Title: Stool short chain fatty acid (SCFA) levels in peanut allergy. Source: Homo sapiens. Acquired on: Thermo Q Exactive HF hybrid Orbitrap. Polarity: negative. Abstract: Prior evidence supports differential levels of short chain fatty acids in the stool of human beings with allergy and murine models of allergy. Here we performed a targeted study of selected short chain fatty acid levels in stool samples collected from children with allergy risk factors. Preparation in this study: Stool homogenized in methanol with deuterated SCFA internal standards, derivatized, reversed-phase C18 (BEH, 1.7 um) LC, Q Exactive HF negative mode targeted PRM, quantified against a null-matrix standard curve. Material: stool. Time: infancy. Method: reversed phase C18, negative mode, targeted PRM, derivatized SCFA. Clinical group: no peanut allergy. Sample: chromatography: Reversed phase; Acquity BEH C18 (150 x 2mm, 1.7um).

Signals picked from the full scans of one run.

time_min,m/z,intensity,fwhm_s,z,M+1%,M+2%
8.76,277.095,2.6e4,2,-,-,-
8.76,197.076,2.6e4,4,-,-,-
8.76,156.031,2.5e4,4,-,-,-
8.76,198.067,2.3e4,2,-,-,-
8.76,163.098,2.2e4,5,-,-,-
8.77,379.234,2.0e4,5,-,-,-
8.77,188.067,2.6e4,7,-,-,-
8.77,187.039,2.0e4,5,-,-,-
8.78,317.101,3.0e4,5,-,-,-
8.78,302.137,2.9e4,6,-,-,-
8.78,165.030,2.8e4,6,-,-,-
8.78,202.081,2.6e4,5,-,-,-
8.78,333.132,2.4e4,5,-,-,-
8.78,238.110,2.3e4,6,-,-,-
8.78,363.133,2.2e4,3,-,-,-
8.78,263.115,2.2e4,5,-,-,-
8.78,177.066,2.8e4,7,-,-,-
8.78,180.958,2.2e4,5,-,-,-
8.79,371.901,2.5e4,3,-,-,-
8.79,167.020,2.1e4,4,-,-,-
8.79,225.055,2.4e4,4,-,-,-
8.80,174.025,3.0e4,15,-,-,-
8.80,333.122,2.6e4,5,-,-,-
8.80,290.116,2.6e4,4,-,-,-
8.81,236.929,3.5e4,16,-,-,-
8.81,154.025,3.1e4,17,-,-,-
8.81,346.127,2.8e4,7,-,-,-
8.81,265.106,2.7e4,7,-,-,-
8.81,354.132,2.6e4,3,-,-,-
8.81,233.115,2.5e4,3,-,-,-
8.81,180.088,2.5e4,2,-,-,-
8.81,350.149,2.2e4,5,-,-,-
8.81,277.095,2.2e4,3,-,-,-
8.81,333.132,2.0e4,3,-,-,-
8.81,388.103,3.2e4,5,-,-,-
8.82,291.111,3.2e4,4,-,-,-
8.82,182.093,2.7e4,6,-,-,-
8.82,281.127,1.9e4,2,-,-,-
8.83,197.807,4.3e4,7,-,-,-
8.83,195.810,3.0e4,8,-,-,-
8.83,373.091,3.0e4,4,-,-,-
8.83,307.142,3.0e4,5,-,-,-
8.83,265.121,2.4e4,4,-,-,-
8.83,311.101,2.4e4,6,-,-,-
8.83,326.101,2.1e4,3,-,-,-
8.84,425.080,2.6e4,4,-,-,-
8.84,232.932,2.4e4,7,-,-,-
8.84,174.886,1.7e4,3,-,-,-
8.84,199.099,2.6e4,3,-,-,-
8.84,154.942,1.9e4,4,-,-,-
8.84,221.903,1.8e4,2,-,-,-
8.85,265.148,1.7e4,3,-,-,-
8.85,188.067,2.2e4,4,-,-,-
8.85,294.954,2.2e4,6,-,-,-
8.85,326.188,1.8e4,3,-,-,-
8.85,179.936,1.5e4,3,-,-,-
8.86,417.117,5.1e4,5,-,-,-
8.86,163.026,2.3e4,2,-,-,-
8.86,191.076,2.2e4,3,-,-,-
8.87,197.923,2.3e4,4,-,-,-
8.87,265.106,2.6e4,3,-,-,-
8.87,227.057,2.5e4,7,-,-,-
8.87,199.083,2.4e4,4,-,-,-
8.87,280.132,2.3e4,2,-,-,-
8.88,187.039,2.5e4,6,-,-,-
8.88,187.007,2.5e4,7,-,-,-
8.88,255.110,2.5e4,1,-,-,-
8.88,178.050,1.8e4,2,-,-,-
8.89,252.074,2.6e4,3,-,-,-
8.90,174.030,4.0e4,8,-,-,-
8.90,265.121,2.9e4,2,-,-,-
8.90,264.074,2.6e4,11,-,-,-
8.90,200.083,2.6e4,1,-,-,-
8.90,151.025,2.4e4,2,-,-,-
8.90,170.944,2.2e4,7,-,-,-
8.90,304.914,2.1e4,4,-,-,-
8.91,154.918,2.7e4,7,-,-,-
8.92,212.983,3.0e4,13,-,-,-
8.92,229.092,2.8e4,3,-,-,-
8.92,152.925,2.3e4,8,-,-,-
8.93,362.149,3.1e4,2,-,-,-
8.93,233.087,2.6e4,4,-,-,-
8.93,186.044,2.5e4,10,-,-,-
8.93,202.082,2.5e4,5,-,-,-
8.94,189.061,2.7e4,7,-,-,-
8.95,225.063,4.7e4,16,-,-,-
8.95,254.069,3.3e4,5,-,-,-
8.95,172.072,3.3e4,15,-,-,-
8.95,241.050,3.3e4,32,-,-,-
8.95,324.133,3.2e4,3,-,-,-
8.95,277.094,3.1e4,2,-,-,-
8.95,269.090,3.0e4,3,-,-,-
8.95,290.116,2.9e4,7,-,-,-
8.95,150.030,2.8e4,3,-,-,-
8.95,170.035,2.5e4,3,-,-,-
8.95,299.101,2.4e4,3,-,-,-
8.95,261.074,2.8e4,4,-,-,-
8.97,282.100,3.5e4,16,-,-,-
8.97,358.127,3.0e4,4,-,-,-
8.97,332.112,3.0e4,2,-,-,-
8.97,381.143,2.8e4,4,-,-,-
8.97,227.057,2.7e4,4,-,-,-
8.97,318.121,2.6e4,5,-,-,-
8.97,174.050,3.5e4,18,-,-,-
8.97,200.083,3.3e4,9,-,-,-
8.97,198.042,3.2e4,7,-,-,-
8.97,344.148,3.1e4,4,-,-,-
8.97,229.109,2.9e4,5,-,-,-
8.97,199.082,2.6e4,8,-,-,-
8.98,226.918,2.5e4,3,-,-,-
8.99,310.117,2.9e4,6,-,-,-
9.00,260.090,3.7e4,10,-,-,-
9.01,191.076,3.2e4,12,-,-,-
9.01,275.919,2.6e4,2,-,-,-
9.02,290.126,4.6e4,17,-,-,-
9.02,198.052,4.5e4,12,-,-,-
9.02,176.023,4.2e4,44,-,-,-
9.02,299.090,4.0e4,21,-,-,-
9.02,263.115,3.8e4,8,-,-,-
9.02,363.133,3.8e4,15,-,-,-
9.02,210.052,3.7e4,2,-,-,-
9.02,298.142,3.5e4,18,-,-,-
9.02,199.039,3.5e4,11,-,-,-
9.02,322.117,3.4e4,17,-,-,-
9.02,284.115,3.4e4,9,-,-,-
9.02,216.078,3.3e4,11,-,-,-
9.02,350.149,3.3e4,9,-,-,-
9.03,293.127,4.7e4,13,-,-,-
9.03,227.057,4.5e4,5,-,-,-
9.03,378.144,4.2e4,3,-,-,-
9.03,333.132,3.9e4,10,-,-,-
9.03,254.090,3.9e4,8,-,-,-
9.03,341.148,3.8e4,13,-,-,-
9.03,185.058,3.7e4,17,-,-,-
9.03,324.133,3.6e4,5,-,-,-
9.03,343.127,3.6e4,12,-,-,-
9.03,255.110,3.5e4,8,-,-,-
9.03,154.025,3.5e4,17,-,-,-
9.03,182.093,3.5e4,10,-,-,-
9.03,265.121,3.4e4,14,-,-,-
9.03,326.101,3.4e4,9,-,-,-
9.03,357.143,3.3e4,5,-,-,-
9.03,212.983,3.3e4,4,-,-,-
9.03,199.083,3.3e4,6,-,-,-
9.03,233.115,3.3e4,9,-,-,-
9.03,281.127,3.2e4,10,-,-,-
9.03,281.090,3.2e4,2,-,-,-
9.03,356.148,3.2e4,7,-,-,-
9.03,305.137,3.1e4,6,-,-,-
9.03,153.049,3.1e4,13,-,-,-
9.03,174.086,3.1e4,6,-,-,-
9.03,150.030,3.0e4,6,-,-,-
9.03,301.142,2.8e4,3,-,-,-
9.03,264.074,4.1e4,11,-,-,-
9.03,317.101,3.4e4,11,-,-,-
9.03,265.106,3.2e4,2,-,-,-
9.03,281.080,3.1e4,12,-,-,-
9.04,354.132,4.7e4,15,-,-,-
9.04,366.144,4.3e4,19,-,-,-
9.04,290.090,4.2e4,13,-,-,-
9.04,163.025,4.1e4,3,-,-,-
9.04,318.132,4.1e4,11,-,-,-
9.04,346.127,3.7e4,4,-,-,-
9.04,300.110,3.5e4,14,-,-,-
9.04,159.040,3.5e4,12,-,-,-
9.04,177.066,3.4e4,13,-,-,-
9.04,277.095,3.2e4,5,-,-,-
9.04,310.117,3.1e4,5,-,-,-
9.04,263.079,3.1e4,21,-,-,-
9.04,290.101,3.0e4,9,-,-,-
9.04,347.138,2.9e4,3,-,-,-
9.04,238.110,2.9e4,12,-,-,-
9.05,245.068,3.9e4,24,-,-,-
9.05,180.052,3.5e4,25,-,-,-
9.05,322.142,3.3e4,5,-,-,-
9.05,205.092,2.8e4,3,-,-,-
9.06,278.126,4.6e4,35,-,-,-
9.06,296.090,4.4e4,15,-,-,-
9.06,365.148,4.3e4,13,-,-,-
9.06,229.092,4.3e4,3,-,-,-
9.06,237.063,4.2e4,10,-,-,-
9.06,251.069,3.6e4,14,-,-,-
9.06,290.116,3.6e4,7,-,-,-
9.06,279.121,3.4e4,4,-,-,-
9.06,254.069,3.4e4,8,-,-,-
9.06,362.149,3.4e4,5,-,-,-
9.06,160.087,3.3e4,2,-,-,-
9.06,319.106,3.2e4,4,-,-,-
9.06,221.087,3.1e4,3,-,-,-
9.06,344.148,2.7e4,3,-,-,-
9.06,266.105,3.7e4,14,-,-,-
9.06,198.042,3.5e4,10,-,-,-
9.06,165.030,2.7e4,5,-,-,-
9.07,302.137,3.3e4,14,-,-,-
9.07,186.044,3.0e4,9,-,-,-
9.07,185.066,2.8e4,6,-,-,-
9.07,225.055,2.3e4,2,-,-,-
9.07,205.936,3.4e4,3,-,-,-
9.08,173.926,2.8e4,5,-,-,-
9.09,205.936,4.2e4,9,-,-,-
